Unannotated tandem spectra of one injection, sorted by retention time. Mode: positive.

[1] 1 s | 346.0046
97.072 360
99.086 99
111.084 170
112.094 574
113.099 227
116.957 122
130.994 99
259.037 101
300.021 113
302.020 999

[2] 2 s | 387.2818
97.066 427
105.068 289
109.060 999
271.208 445
281.161 265
296.708 259
337.017 223
344.039 301
355.014 223
357.013 259

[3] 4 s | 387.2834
97.057 231
109.062 472
111.032 154
147.116 138
271.198 199
290.273 132
324.001 122
337.026 129
355.038 186
387.281 999

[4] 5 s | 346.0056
95.061 136
97.077 340
99.098 124
111.088 229
112.098 481
128.994 129
143.971 124
145.983 136
261.022 139
302.021 999

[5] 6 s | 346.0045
97.072 447
99.087 164
110.075 137
111.097 404
112.097 999
113.097 272
300.886 135
302.023 788
303.022 367
346.004 164

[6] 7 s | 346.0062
95.057 167
97.069 216
111.094 182
112.094 999
113.114 272
115.970 185
116.949 172
258.035 229
259.035 141
302.018 532

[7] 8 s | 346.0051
99.086 235
111.086 500
112.101 519
115.966 130
161.049 150
216.999 134
258.030 557
301.007 134
302.021 999
303.026 309

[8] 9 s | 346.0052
97.068 437
101.967 99
106.082 117
111.086 387
112.094 999
258.028 291
267.766 117
285.009 111
302.028 644
303.039 131

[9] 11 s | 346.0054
97.080 105
99.097 220
111.092 142
112.097 577
136.055 110
258.034 202
301.920 123
302.023 999
302.128 129
346.007 113

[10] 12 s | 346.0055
97.066 360
98.063 153
103.959 146
111.089 344
112.100 999
113.137 137
127.979 197
139.990 181
258.037 547
302.017 779

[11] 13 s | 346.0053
96.954 214
97.073 485
98.090 285
111.085 557
112.104 999
113.127 205
186.009 209
258.030 485
302.026 609
303.011 228

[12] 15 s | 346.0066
97.068 366
99.971 97
101.950 87
111.084 122
112.096 908
116.938 91
258.031 230
302.015 999
303.003 155
346.011 261

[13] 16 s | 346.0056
99.088 237
99.943 149
102.968 138
111.093 190
112.093 490
117.947 132
142.970 118
144.088 110
302.022 999
305.014 116

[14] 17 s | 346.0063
96.952 153
97.072 444
99.084 237
109.083 123
112.101 921
113.095 240
115.964 111
258.025 327
302.020 999
303.016 117

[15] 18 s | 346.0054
97.080 128
99.088 209
111.107 128
112.099 999
115.006 134
164.972 148
258.024 170
264.985 120
302.015 798
303.039 329

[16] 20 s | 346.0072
97.073 331
99.087 388
105.068 162
111.082 395
112.094 594
113.108 149
157.014 135
258.046 155
302.021 999
303.022 554

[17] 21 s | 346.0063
97.075 126
99.084 128
111.098 341
112.096 707
117.952 126
145.986 195
258.026 267
302.017 999
303.034 150
346.010 126

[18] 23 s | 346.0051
97.074 327
98.057 88
99.092 97
100.874 90
101.970 105
111.097 101
112.099 395
148.983 93
258.029 372
302.019 999

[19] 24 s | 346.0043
97.071 192
99.089 291
111.075 111
112.095 641
112.951 93
113.104 140
114.995 99
302.023 999
303.015 208
304.029 86

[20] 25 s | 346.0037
97.067 210
98.075 126
99.091 225
112.092 555
113.955 247
145.005 126
165.012 130
258.026 287
302.012 999
303.015 136

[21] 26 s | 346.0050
97.072 438
99.089 234
101.962 165
102.972 121
112.099 811
113.110 131
258.037 193
302.015 999
303.020 240
346.007 139

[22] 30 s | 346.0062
86.970 130
97.072 602
111.102 246
112.096 640
133.954 133
149.018 139
256.938 139
302.013 999
303.012 130
304.015 217

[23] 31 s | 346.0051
97.073 213
111.084 448
112.098 632
132.986 148
142.999 255
258.020 193
258.095 155
302.016 999
303.052 132
346.002 300

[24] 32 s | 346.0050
97.085 229
111.090 229
112.094 990
113.114 202
115.971 180
157.002 176
258.032 471
284.064 180
302.012 845
303.017 999

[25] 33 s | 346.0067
95.074 194
97.070 240
99.088 759
110.077 199
111.084 597
112.094 407
114.954 226
162.033 221
258.014 791
302.027 999

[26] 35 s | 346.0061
98.079 158
99.945 257
101.964 180
111.086 239
112.096 959
114.021 184
258.039 316
302.027 999
303.034 242
304.017 176

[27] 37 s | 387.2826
97.058 999
107.081 256
109.086 237
128.092 301
253.202 205
271.188 320
289.210 371
303.013 237
306.871 230
362.019 230

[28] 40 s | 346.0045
96.065 108
97.071 323
111.088 179
112.095 197
113.103 203
133.983 104
259.023 113
269.173 126
302.015 999
303.017 272

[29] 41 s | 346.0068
97.073 538
112.096 693
113.960 182
116.007 212
117.072 197
143.016 174
186.002 235
302.019 999
303.024 204
346.007 431

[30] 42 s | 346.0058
97.074 222
99.094 278
112.101 608
116.984 130
131.962 177
158.015 153
161.963 132
258.019 145
302.016 999
303.019 280

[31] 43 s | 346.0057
97.073 186
99.090 99
112.095 491
125.958 99
127.975 103
258.026 195
259.024 158
261.018 158
302.016 999
344.019 101

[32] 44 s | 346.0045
82.948 117
98.081 223
99.088 133
102.964 136
111.087 163
112.100 999
148.970 125
156.091 131
258.027 248
302.018 525

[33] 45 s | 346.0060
97.067 460
99.087 165
109.075 161
112.103 958
129.974 151
133.983 172
258.034 467
302.020 999
303.029 299
346.003 168

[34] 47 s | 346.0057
97.067 262
111.088 232
112.097 281
113.094 182
113.934 304
116.981 198
259.023 201
300.022 198
302.014 999
303.031 213

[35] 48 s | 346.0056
97.074 152
99.085 275
101.970 136
111.101 324
112.096 836
143.997 128
146.959 142
258.040 406
302.021 999
303.036 346

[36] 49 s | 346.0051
97.068 311
99.083 213
111.091 478
112.100 999
113.099 213
130.990 130
258.022 401
260.016 135
302.019 866
303.030 138

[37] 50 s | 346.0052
97.064 328
98.071 173
99.091 291
112.096 803
126.986 217
127.970 254
193.000 170
258.042 225
302.014 999
346.004 409

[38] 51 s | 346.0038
97.072 308
99.084 133
101.963 124
111.086 189
112.097 859
116.998 147
129.955 140
258.024 217
302.022 999
303.018 166

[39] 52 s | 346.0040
97.067 488
98.973 316
100.946 258
109.975 194
111.096 511
112.100 999
133.991 253
258.024 443
302.019 959
303.020 339

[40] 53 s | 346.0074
97.068 173
98.068 166
105.024 149
112.102 805
131.977 162
258.024 567
285.004 166
299.056 149
302.022 999
303.013 221

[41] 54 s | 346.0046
99.093 111
101.900 95
101.967 98
111.088 209
112.099 350
131.970 89
145.994 95
258.028 143
302.018 999
303.020 244

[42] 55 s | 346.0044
97.075 594
111.047 211
112.099 999
114.967 190
128.950 261
258.018 358
300.034 181
302.022 906
303.035 282
328.087 185

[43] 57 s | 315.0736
117.059 318
120.041 46
299.067 294
304.300 266
315.075 999

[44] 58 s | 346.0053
97.082 134
99.098 137
100.950 134
111.093 221
112.096 490
115.934 154
142.987 127
258.038 342
302.021 999
346.010 496

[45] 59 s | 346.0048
97.069 427
111.083 231
112.097 999
113.096 171
128.992 171
131.970 178
143.968 178
258.021 739
284.039 249
302.025 789

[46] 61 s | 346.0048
77.881 94
97.075 153
99.086 160
111.086 181
112.095 339
117.966 108
161.978 108
258.045 101
302.013 999
303.028 415

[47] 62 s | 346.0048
97.068 433
101.963 317
112.103 639
113.110 304
115.974 176
117.989 253
258.032 480
300.026 236
302.014 999
309.321 210

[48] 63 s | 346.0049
94.058 231
112.098 999
113.107 412
115.980 250
116.993 200
130.990 194
171.007 262
258.018 306
259.038 219
302.012 643

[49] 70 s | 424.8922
96.919 155
288.919 999
289.915 170
296.863 182
302.921 201
303.938 314
314.916 151
321.055 213
356.888 135
400.908 151

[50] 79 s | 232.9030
96.911 999
98.914 289

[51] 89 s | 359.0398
168.994 29
176.985 24
269.048 166
283.119 32
296.000 27
301.041 67
304.933 27
315.049 65
323.007 41
359.044 999

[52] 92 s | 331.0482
60.918 79
97.081 96
130.016 150
251.039 212
257.165 225
261.126 125
269.038 350
271.036 166
287.057 999
288.101 154

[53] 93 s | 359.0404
126.970 40
132.003 54
157.106 44
269.049 131
277.956 39
287.049 39
301.034 88
315.041 72
341.031 42
359.044 999

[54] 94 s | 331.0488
118.083 238
151.004 197
153.030 190
225.049 292
269.044 809
287.051 999
289.049 285
305.071 177
306.047 143
329.226 122

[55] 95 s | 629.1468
279.050 60
315.077 129
337.061 999
338.059 118

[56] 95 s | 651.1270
269.047 87
301.032 69
315.080 999
316.076 75
359.042 475
360.035 114

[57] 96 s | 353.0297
198.835 17
263.029 50
264.030 20
293.001 22
295.033 38
309.029 39
335.029 30
350.917 18
351.242 43
353.031 999

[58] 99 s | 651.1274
269.060 109
315.079 999
316.079 91
337.058 79
357.019 59
359.042 576
360.047 87
651.122 195

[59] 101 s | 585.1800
114.051 70
132.064 121
160.056 44
293.096 999
294.097 110

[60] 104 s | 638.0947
114.052 75
132.064 129
160.053 103
293.097 999
294.100 236
295.100 51

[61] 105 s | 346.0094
97.070 480
111.087 530
112.105 502
113.103 318
131.981 385
133.988 424
258.032 463
302.030 999
303.040 497
304.030 324

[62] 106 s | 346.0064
85.069 174
97.071 134
99.052 137
99.098 137
111.093 177
112.099 999
258.033 418
302.024 815
303.012 217
346.005 257

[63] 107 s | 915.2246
315.086 563
331.051 200
331.181 127
332.045 302
333.046 999
334.063 405
334.156 169
353.036 141
371.993 127
624.134 338

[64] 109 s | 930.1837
293.088 999
294.096 386
315.076 564
316.072 233
524.921 294
638.925 233
639.080 454
640.108 441
641.087 325
888.609 276

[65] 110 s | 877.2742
160.057 133
161.061 103
293.096 999
294.099 413
295.103 217
296.014 69
516.944 86
645.190 76
677.091 64
694.052 59

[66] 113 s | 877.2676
292.760 45
293.094 999
294.097 330
295.112 122
295.306 62
315.077 161
711.097 98
712.962 48

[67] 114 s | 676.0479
293.098 845
296.104 209
331.049 999
340.971 247
474.101 335
529.063 203
542.011 236
544.065 209
632.053 527
676.041 543

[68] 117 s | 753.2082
102.049 40
114.071 59
132.065 120
293.097 999
293.833 40
294.100 227

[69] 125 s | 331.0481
74.898 48
78.981 37
138.900 116
292.189 63
331.051 999

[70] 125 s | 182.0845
91.047 999
92.050 188
95.043 169
97.964 125
107.048 240
109.052 92
117.055 140
119.050 337
123.039 539
136.075 412

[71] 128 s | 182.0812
91.046 999
95.043 474
107.048 619
109.062 95
119.050 466
120.048 127
123.043 546
124.050 97
136.077 776
137.066 89

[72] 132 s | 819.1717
132.063 236
293.097 999
294.107 249
469.067 152
603.023 120
623.197 200
638.077 136
639.135 133
640.090 168
691.183 123

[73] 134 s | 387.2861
97.053 415
109.055 999
255.148 457
271.191 542
273.953 361
289.213 361
337.006 213
341.991 181
371.003 202
385.655 128

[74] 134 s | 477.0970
99.088 92
111.088 146
112.097 338
199.024 128
285.957 107
300.018 164
302.018 867
303.030 103
304.187 94
346.009 999

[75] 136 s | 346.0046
97.068 323
99.083 110
111.088 321
112.097 999
258.030 455
259.036 90
302.018 996
303.018 380
327.996 86
346.009 132

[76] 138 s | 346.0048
95.053 134
97.072 488
99.084 129
111.088 291
112.096 989
113.094 95
258.030 536
302.017 999
303.022 300
346.008 86

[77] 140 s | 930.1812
91.051 176
293.098 999
347.024 314
348.009 213
349.013 379
638.085 786
639.112 833
640.081 453
641.096 268
753.391 342

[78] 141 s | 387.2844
97.061 137
107.081 176
109.063 169
112.051 187
123.079 133
129.059 101
271.198 187
343.005 86
372.019 133
387.286 999

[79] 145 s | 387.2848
97.058 337
109.057 299
271.220 161
272.198 127
289.208 30
295.012 75
309.381 97
346.006 41
358.003 94
387.285 999

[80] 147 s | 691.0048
270.951 540
334.957 246
346.001 287
347.014 493
455.993 329
544.036 315
584.995 486
603.026 637
646.997 999
648.008 958

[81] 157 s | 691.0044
259.041 214
302.017 303
345.014 202
347.013 461
601.078 279
603.046 320
604.027 388
647.019 999
648.049 441
691.014 291

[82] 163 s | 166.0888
91.047 114
92.048 43
102.046 101
103.050 890
104.056 65
107.052 40
119.071 57
120.078 999
121.081 85

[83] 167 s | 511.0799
98.977 69
99.083 84
112.097 142
120.077 352
166.091 109
302.017 999
344.007 81
346.008 663
346.412 69
347.023 253

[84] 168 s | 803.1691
133.076 90
160.055 103
293.093 999
294.106 246
347.020 90
639.093 231
681.733 135
690.012 80
690.995 83
708.054 95

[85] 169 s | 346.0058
97.069 180
99.084 159
111.090 128
112.099 608
113.099 71
258.026 440
302.018 999
303.026 105
304.013 69
346.003 109

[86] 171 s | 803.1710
114.051 164
115.099 144
132.071 140
293.089 999
294.104 400
330.652 168
354.256 123
549.979 137
638.106 274
639.114 120

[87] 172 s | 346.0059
97.078 174
111.088 161
112.097 634
113.108 167
113.980 98
116.978 140
258.032 177
259.027 123
302.020 999
303.031 214

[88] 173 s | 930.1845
160.053 176
293.099 999
294.099 646
347.024 299
349.017 426
453.958 103
638.114 421
639.112 348
640.110 186
733.973 171

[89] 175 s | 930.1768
293.093 999
294.131 294
296.115 161
347.008 255
638.072 178
639.111 433
640.115 594
641.114 339
698.052 117
735.959 111

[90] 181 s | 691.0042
303.031 282
346.005 309
347.007 345
347.117 229
571.020 215
584.991 251
603.027 524
604.031 596
647.022 999
648.008 775

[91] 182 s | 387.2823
97.066 242
107.082 184
119.082 218
121.075 123
253.192 150
265.116 123
271.240 174
316.162 136
322.981 157
387.284 999

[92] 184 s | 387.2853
93.059 172
97.056 294
105.073 135
109.058 108
115.979 122
271.205 267
273.216 115
368.183 175
385.215 142
387.282 999

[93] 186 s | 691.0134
99.087 174
270.965 178
346.003 275
347.015 585
602.027 191
603.025 626
604.037 268
647.017 999
648.152 178
649.031 299

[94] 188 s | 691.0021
102.063 135
113.106 192
332.938 172
346.020 206
347.012 265
585.041 141
603.031 282
645.031 178
647.030 999
648.018 282

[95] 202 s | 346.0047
97.070 243
99.081 162
99.936 98
111.088 233
112.096 739
114.965 109
215.951 80
258.030 299
302.020 999
303.027 512

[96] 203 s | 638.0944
113.101 42
132.065 111
293.096 999
294.105 113
347.004 41

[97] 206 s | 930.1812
97.074 215
159.043 294
160.065 411
293.095 999
294.093 490
297.093 233
347.031 233
638.083 306
639.093 196
640.124 245

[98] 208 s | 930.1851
293.085 999
294.178 299
307.365 275
346.007 244
347.009 268
349.117 275
638.062 283
639.093 252
641.109 425
663.090 275

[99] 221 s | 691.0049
113.098 185
324.974 174
346.020 244
347.020 251
456.037 157
601.016 212
604.017 355
645.026 219
647.019 999
648.028 355

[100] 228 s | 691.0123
112.101 194
347.031 358
401.024 190
492.080 153
554.904 198
603.034 377
604.018 160
647.020 999
648.068 235
650.030 246

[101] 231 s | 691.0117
102.963 133
112.089 128
293.089 169
346.015 140
347.009 161
586.014 166
603.045 123
605.055 123
647.018 999
648.020 465

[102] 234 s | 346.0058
96.958 56
97.071 101
111.087 98
112.096 530
113.103 139
258.030 121
300.022 85
302.021 999
303.017 108
346.007 74

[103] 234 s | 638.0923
114.056 71
132.065 112
293.096 999
294.103 133
347.022 73

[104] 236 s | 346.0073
97.069 359
97.965 78
99.084 160
111.090 353
112.098 760
114.971 79
258.029 281
259.023 128
302.021 999
303.027 275

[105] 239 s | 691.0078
104.066 215
112.094 210
113.112 221
293.101 210
299.058 248
347.006 844
585.032 248
603.033 491
604.028 618
647.038 999

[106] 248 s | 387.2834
109.064 285
113.109 30
271.219 30
281.962 98
347.022 238
351.249 140
355.033 123
384.968 166
387.283 999

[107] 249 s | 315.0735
196.973 90
247.931 68
287.843 79
289.172 64
315.077 999

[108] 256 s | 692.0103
302.035 236
303.030 319
347.019 357
484.472 256
573.003 381
587.017 227
603.043 685
646.034 270
647.012 999
692.019 613

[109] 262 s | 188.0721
102.052 851
115.050 251
116.047 222
118.060 999
130.161 136
144.085 169
147.059 160
186.033 140

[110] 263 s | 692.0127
113.104 574
132.054 361
346.002 374
347.006 702
370.870 290
584.992 316
603.040 303
647.017 941
648.021 612
692.006 999

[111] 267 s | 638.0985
132.066 139
160.058 52
293.097 999
294.096 139
347.023 92

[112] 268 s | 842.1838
293.100 699
294.092 621
303.037 189
347.012 999
482.015 166
491.092 139
638.092 289
639.105 882
640.074 383
771.819 239

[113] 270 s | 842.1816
160.054 162
293.101 999
294.104 277
315.072 364
347.092 179
550.103 219
638.076 289
639.112 693
640.108 162
691.178 150

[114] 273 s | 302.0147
95.077 133
96.081 119
102.086 999
103.092 178
124.090 127
297.945 56

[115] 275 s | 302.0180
95.081 327
102.089 999
103.009 75
103.096 164
123.129 82
128.094 132
130.068 124

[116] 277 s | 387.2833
95.102 214
97.060 829
109.054 478
129.042 198
136.936 181
290.209 176
336.998 170
349.017 181
369.234 252
387.283 999

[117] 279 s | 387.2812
91.044 128
95.038 108
95.082 98
97.055 113
110.086 108
118.059 101
271.189 209
290.227 103
347.044 103
387.286 999

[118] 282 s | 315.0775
118.038 999
157.902 333
157.978 271
209.971 187
217.900 791
271.044 583
289.038 812
313.213 396

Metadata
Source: Homo sapiens
Mass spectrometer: micrOTOF-Q II
Study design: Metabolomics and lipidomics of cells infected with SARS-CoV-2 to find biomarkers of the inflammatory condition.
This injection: method: HPLC-MS, micrOTOF-Q II
Study: Study on the metabolomics and lipidomics approach of cells infected by SARS-CoV-2 virus (Brazil)
Repository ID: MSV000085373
